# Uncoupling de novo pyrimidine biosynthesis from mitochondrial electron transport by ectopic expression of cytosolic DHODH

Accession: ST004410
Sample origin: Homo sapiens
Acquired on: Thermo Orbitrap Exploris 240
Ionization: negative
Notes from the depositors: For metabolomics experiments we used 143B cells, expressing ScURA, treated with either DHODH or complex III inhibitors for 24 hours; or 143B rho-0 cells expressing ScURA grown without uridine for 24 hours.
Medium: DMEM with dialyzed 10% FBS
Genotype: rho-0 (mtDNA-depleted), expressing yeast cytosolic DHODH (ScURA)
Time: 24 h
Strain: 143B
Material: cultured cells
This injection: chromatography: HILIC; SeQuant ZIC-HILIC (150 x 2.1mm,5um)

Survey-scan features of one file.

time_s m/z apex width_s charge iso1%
870 84.009 1.6e5 7 - -
871 60.009 1.3e6 40 - -
871 526.828 1.2e6 10 - -
871 643.796 5.8e5 7 - -
871 228.939 4.5e5 15 - -
871 897.703 3.8e5 10 - -
871 752.767 3.2e5 9 - -
871 335.398 3.1e5 17 - -
871 82.975 2.9e5 13 - -
871 79.863 1.8e5 9 - -
872 272.922 9.7e5 14 - -
872 666.280 7.6e5 12 2 66
872 732.092 7.1e5 17 - -
872 758.753 7.0e5 9 - -
872 719.262 6.1e5 10 2 98
872 803.069 4.5e5 11 - -
872 354.892 3.2e5 13 - -
872 334.882 3.0e5 5 - -
872 82.975 2.8e5 13 - -
872 866.716 2.7e5 12 - -
872 246.898 2.5e5 10 - -
873 754.082 1.2e6 15 - -
873 613.298 1.0e6 14 2 119
873 838.056 9.7e5 13 - -
873 760.752 6.9e5 9 - -
873 226.862 6.8e5 21 - -
873 686.276 6.4e5 11 - -
873 772.245 5.8e5 10 - -
873 324.885 4.5e5 19 - -
873 180.926 3.8e5 5 - -
873 91.637 2.6e5 10 - -
873 727.778 2.3e5 6 - -
874 364.877 1.1e6 18 - -
874 393.863 1.1e6 16 - -
874 652.789 9.6e5 12 - -
874 479.831 9.3e5 15 - -
874 601.805 8.6e5 5 - -
874 560.316 8.4e5 7 - -
874 340.881 7.9e5 13 - -
874 696.774 7.1e5 10 - -
874 580.312 6.7e5 10 2 44
874 68.089 5.9e5 13 - -
874 590.814 5.6e5 10 - -
874 707.770 5.1e5 11 - -
874 162.965 3.9e5 10 - -
874 60.759 3.4e5 10 - -
874 387.878 3.3e5 11 - -
874 692.781 3.0e5 4 - -
874 642.778 3.0e5 26 - -
874 767.748 3.0e5 14 - -
874 817.397 2.8e5 14 - -
874 124.002 2.6e5 21 - -
874 70.311 1.9e5 15 - -
874 630.117 1.6e5 7 - -
875 654.788 1.3e6 12 - -
875 683.440 1.0e6 14 - -
875 802.737 9.7e5 11 - -
875 373.867 9.5e5 13 - -
875 470.841 9.0e5 18 - -
875 164.964 8.8e5 14 - -
875 877.707 8.4e5 9 - -
875 295.405 7.8e5 12 - -
875 342.895 6.3e5 21 - -
875 100.002 4.8e5 12 - -
875 825.227 4.1e5 9 - -
875 684.107 3.1e5 15 - -
875 100.218 2.8e5 12 - -
875 255.237 2.6e5 10 - -
875 404.869 2.5e5 11 - -
875 128.997 1.7e5 6 - -
876 844.720 1.0e6 20 - -
876 430.849 9.4e5 19 - -
876 163.963 7.7e5 17 - -
876 719.096 6.6e5 7 - -
876 226.864 5.4e5 6 - -
876 864.718 5.0e5 12 - -
876 813.734 3.7e5 18 - -
876 183.984 3.5e5 9 - -
876 287.899 3.2e5 11 - -
876 845.223 3.2e5 13 - -
876 352.861 2.9e5 11 - -
876 772.744 2.8e5 20 - -
876 102.990 2.5e5 6 - -
876 454.351 2.5e5 13 - -
877 749.761 6.1e5 10 - -
877 739.258 5.6e5 14 - -
877 320.885 3.9e5 28 - -
877 190.955 2.2e5 8 - -
877 142.982 1.9e5 9 - -
878 145.984 6.6e5 19 - -
878 378.885 4.0e5 16 - -
878 190.944 3.9e5 15 - -
878 303.909 3.8e5 5 - -
878 162.955 3.8e5 7 - -
878 838.389 3.2e5 9 - -
878 749.414 2.5e5 7 - -
878 83.724 2.2e5 10 - -
878 612.809 1.3e5 7 - -
879 536.813 6.2e5 16 - -
879 771.404 3.6e5 20 - -
880 60.009 1.2e6 12 - -
880 726.748 5.2e5 8 - -
880 587.798 3.7e5 9 - -
880 521.823 2.5e5 8 - -
880 101.989 2.5e5 20 - -
881 688.763 2.1e5 6 - -
882 673.766 7.4e5 7 - -
882 60.999 5.4e5 7 - -
882 779.730 4.4e5 7 - -
882 799.726 3.9e5 6 - -
882 746.744 3.6e5 7 - -
882 620.783 6.6e5 7 - -
882 640.780 6.6e5 7 - -
882 593.783 2.0e5 4 - -
882 297.244 1.8e5 7 - -
883 355.872 1.2e6 7 - -
883 840.699 7.0e5 6 - -
883 693.762 5.5e5 5 - -
883 567.801 4.7e5 7 - -
883 461.837 3.7e5 5 - -
883 342.882 3.7e5 8 - -
883 409.356 1.7e5 8 - -
884 628.770 1.0e6 7 - -
884 95.986 9.6e5 4 - -
884 562.799 7.1e5 7 - -
884 284.898 5.8e5 10 - -
884 681.753 3.5e5 5 - -
884 352.868 2.7e5 7 - -
884 454.832 1.7e5 6 - -
885 734.734 6.6e5 7 - -
885 636.757 4.1e5 4 - -
885 383.855 4.1e5 6 - -
885 328.888 3.3e5 7 - -
885 595.785 3.2e5 6 - -
885 222.924 2.9e5 7 - -
885 500.824 1.9e5 8 - -
886 424.828 5.2e5 7 - -
886 644.744 4.4e5 6 - -
886 578.773 3.7e5 7 - -
886 656.754 3.2e5 5 - -
886 750.708 3.1e5 5 - -
886 288.896 2.1e5 6 - -
886 446.822 1.8e5 6 - -
886 474.806 1.7e5 6 - -
886 165.041 1.4e5 15 - -
887 472.808 9.7e5 7 - -
887 538.780 6.7e5 7 - -
887 363.859 5.0e5 7 - -
887 660.718 4.1e5 5 - -
887 380.851 2.7e5 7 - -
887 872.646 2.2e5 4 - -
887 477.811 1.3e5 6 - -
888 180.932 4.5e5 9 - -
888 371.846 3.7e5 5 - -
888 434.813 2.4e5 6 - -
888 490.780 1.2e5 4 - -
889 488.782 5.4e5 6 - -
889 554.754 5.4e5 6 - -
889 368.842 3.8e5 6 - -
889 594.747 3.3e5 5 - -
889 676.692 3.2e5 5 - -
889 344.861 2.3e5 6 - -
889 340.858 1.7e5 8 - -
890 222.885 1.1e6 13 - -
890 328.850 4.6e5 10 - -
890 548.746 3.3e5 9 - -
890 450.787 3.2e5 5 - -
890 184.929 2.4e5 8 - -
890 304.870 2.3e5 16 - -
890 814.604 2.0e5 5 - -
891 504.756 4.7e5 9 - -
891 570.728 3.7e5 11 - -
891 234.894 3.7e5 13 - -
891 586.701 3.1e5 9 - -
891 60.981 2.3e5 48 - -
891 670.684 1.8e5 7 - -
891 60.968 1.2e5 5 - -
892 398.791 9.6e5 11 - -
892 140.940 4.4e5 12 - -
892 466.761 3.0e5 17 - -
892 384.816 2.6e5 18 - -
892 692.666 2.4e5 18 - -
892 360.835 1.6e5 6 - -
892 238.898 1.4e5 14 - -
893 344.823 4.8e5 10 - -
893 82.030 1.4e5 10 - -
893 158.950 1.2e5 7 - -
894 464.763 9.4e5 17 - -
894 194.908 7.8e5 11 - -
894 278.852 5.5e5 13 - -
894 216.916 4.3e5 8 - -
894 290.861 3.5e5 17 - -
894 580.694 3.1e5 10 - -
894 482.735 2.9e5 11 - -
894 200.903 2.8e5 14 - -
894 442.781 2.4e5 9 - -
894 404.825 1.4e5 8 - -
895 154.915 1.3e6 12 - -
895 358.799 1.2e6 11 - -
895 238.859 9.0e5 8 - -
895 292.828 7.1e5 9 - -
895 118.958 7.1e5 16 - -
895 320.844 4.8e5 12 - -
895 97.984 4.7e5 15 - -
895 336.817 4.7e5 8 - -
895 360.797 3.8e5 10 - -
895 74.968 2.7e5 12 - -
895 252.905 2.6e5 24 - -
895 708.640 2.5e5 6 - -
895 458.755 2.1e5 10 - -
895 498.709 2.0e5 7 - -
895 724.613 1.8e5 9 - -
895 566.718 1.1e5 7 - -
895 322.841 1.1e5 8 - -
896 480.737 6.4e5 14 - -
896 520.730 3.4e5 15 - -
896 602.676 3.3e5 10 - -
896 496.711 2.5e5 10 - -
896 141.974 2.3e5 18 - -
896 294.826 2.2e5 8 - -
896 119.002 2.0e5 12 - -
896 416.763 1.9e5 10 - -
896 618.649 1.7e5 6 - -
896 596.668 1.5e5 8 - -
896 642.668 1.2e5 12 - -
896 202.940 9.7e4 7 - -
896 414.765 4.3e5 13 - -
896 224.166 2.5e5 18 - -
896 156.914 2.4e5 11 - -
896 94.991 2.1e5 8 - -
896 522.728 1.4e5 9 - -
896 214.911 1.3e5 15 - -
897 162.948 3.6e5 11 - -
897 250.868 3.4e5 11 - -
897 172.926 2.4e5 12 - -
897 664.676 2.0e5 8 - -
897 157.087 1.6e5 20 - -
897 604.674 1.5e5 8 - -
897 436.773 1.3e5 8 - -
897 376.809 1.1e5 7 - -
898 374.773 4.0e5 10 - -
898 400.789 2.7e5 11 - -
898 420.799 2.3e5 12 - -
898 536.704 1.7e5 13 - -
898 372.806 1.1e5 14 - -
899 564.720 2.6e5 19 - -
899 128.997 2.1e5 57 - -
899 456.776 1.9e5 12 - -
899 85.030 1.4e5 9 - -
899 260.875 1.2e5 10 - -
899 93.001 1.0e5 10 - -
899 350.824 9.5e4 8 - -
900 306.835 1.7e5 9 - -
901 199.000 7.6e4 7 - -
902 412.799 1.8e5 19 - -
902 68.996 1.2e5 10 - -
903 594.701 1.2e5 5 - -
903 722.647 9.8e4 9 - -
905 94.981 5.6e5 41 - -
905 157.123 2.8e5 8 - -
905 115.077 1.4e5 14 - -
906 478.770 2.3e5 9 - -
906 185.118 2.0e5 26 - -
906 600.709 1.9e5 9 - -
907 440.802 1.9e5 8 - -
907 518.763 1.8e5 11 - -
907 98.967 1.6e5 10 - -
908 450.787 1.1e5 10 - -
909 425.811 1.9e5 10 - -
909 660.718 1.2e5 11 - -
910 432.815 8.4e5 13 - -
910 458.797 1.8e5 13 - -
911 60.986 5.2e5 5 - -
911 462.797 2.3e5 12 - -
911 466.784 2.3e5 9 - -
911 397.828 1.7e5 9 - -
911 476.792 1.7e5 25 - -
911 129.092 1.0e5 6 - -
912 156.946 1.1e6 24 - -
912 472.808 3.5e5 14 - -
912 356.832 1.7e5 25 - -
912 478.793 1.6e5 6 - -
912 430.993 1.4e5 7 - -
912 269.249 1.4e5 27 - -
913 162.960 8.4e5 20 - -
913 310.878 7.4e5 22 - -
913 450.810 3.8e5 8 - -
913 188.939 3.7e5 25 - -
913 396.825 2.4e5 21 - -
913 568.761 2.0e5 26 - -
913 163.062 2.0e5 15 - -
913 417.824 1.9e5 14 - -
913 383.855 1.5e5 9 - -
913 249.885 1.2e5 9 - -
913 495.805 3.1e5 6 - -
913 340.858 2.9e5 31 - -
913 423.809 1.8e5 16 - -
913 516.797 1.3e5 8 - -
914 470.806 2.8e5 10 - -
914 454.832 2.5e5 8 - -
914 206.950 1.8e5 28 - -
914 84.009 1.7e5 11 - -
914 629.753 1.6e5 8 - -
915 416.841 7.9e5 18 - -
915 60.999 3.9e5 9 - -
915 268.924 3.5e5 16 - -
915 442.823 3.1e5 22 - -
915 363.859 2.8e5 9 - -
915 521.787 2.5e5 9 - -
915 538.780 2.5e5 17 - -
915 487.818 2.4e5 11 - -
915 415.822 2.3e5 23 - -
915 511.779 2.3e5 9 - -
915 185.155 1.7e5 9 - -
915 205.160 1.5e5 8 - -
915 578.772 1.5e5 11 - -
916 350.869 6.6e5 21 - -
916 60.986 6.3e5 9 - -
916 401.850 3.4e5 14 - -
916 552.787 2.9e5 23 - -
916 176.961 2.2e5 12 - -
916 562.799 1.3e5 5 - -
917 468.805 3.0e5 23 - -
917 502.789 2.1e5 20 - -
917 503.792 1.9e5 17 - -
917 674.725 1.8e5 16 - -
917 346.866 1.8e5 7 - -
918 294.904 4.4e5 13 - -
918 409.837 2.9e5 26 - -
918 408.854 2.5e5 16 - -
918 375.868 2.3e5 12 - -
918 529.774 2.3e5 9 - -
918 440.860 1.9e5 11 - -
918 348.868 1.8e5 9 - -
918 680.733 1.6e5 8 - -
918 373.867 1.5e5 8 - -
918 539.782 1.4e5 5 - -
919 122.968 8.5e5 25 - -
919 194.906 6.7e5 4 - -
919 334.896 6.5e5 17 - -
919 116.929 4.3e5 9 - -
919 456.834 3.9e5 13 - -
919 312.914 2.7e5 16 - -
919 434.836 2.5e5 8 - -
919 590.743 2.0e5 15 - -
919 506.832 1.8e5 6 - -
919 157.087 1.7e5 15 - -
919 582.756 1.6e5 5 - -
919 426.849 1.6e5 9 - -
919 549.770 1.3e5 15 - -
919 404.870 1.2e5 14 - -
919 696.707 1.2e5 8 - -
920 400.867 6.3e5 12 - -
920 407.835 3.8e5 9 - -
920 430.849 3.1e5 23 - -
920 522.806 2.3e5 16 - -
921 228.932 1.0e6 22 - -
921 446.823 4.0e5 22 - -
921 486.815 3.1e5 25 - -
921 355.872 2.9e5 9 - -
921 480.814 2.7e5 7 - -
921 324.885 2.4e5 23 - -
921 404.831 1.7e5 15 - -
921 102.056 1.5e5 9 - -
922 364.877 5.1e5 16 - -
922 298.906 2.9e5 16 - -
922 574.769 2.3e5 22 - -
922 381.854 2.2e5 12 - -
922 688.733 1.5e5 9 - -
923 470.841 2.8e5 17 - -
923 129.056 2.5e5 31 - -
923 536.813 2.3e5 19 - -
923 427.832 1.8e5 10 - -
923 293.176 1.1e5 9 - -
924 460.818 2.9e5 6 - -
924 281.161 1.9e5 41 - -
925 478.840 3.0e5 16 - -
925 143.071 2.0e5 44 - -
925 420.841 1.3e5 10 - -
927 143.108 1.3e5 7 - -
928 258.913 7.9e5 36 - -
928 438.848 3.6e5 28 - -
928 658.751 1.9e5 15 - -
929 380.851 3.8e5 27 1 38
930 342.895 3.4e5 30 - -
930 184.961 2.3e5 38 - -
930 89.043 2.2e5 25 - -
930 582.769 1.8e5 18 - -
930 115.076 1.4e5 15 - -
930 544.812 1.2e5 5 - -
930 182.931 1.1e5 7 - -
930 61.005 2.4e5 30 - -
930 199.134 1.6e5 12 - -
931 236.931 5.8e5 67 - -
931 98.967 1.3e5 21 - -
932 78.959 4.3e5 23 - -
932 61.000 4.1e5 8 - -
932 71.014 1.2e5 21 - -
933 83.025 3.3e5 13 - -
933 61.004 1.8e5 36 - -
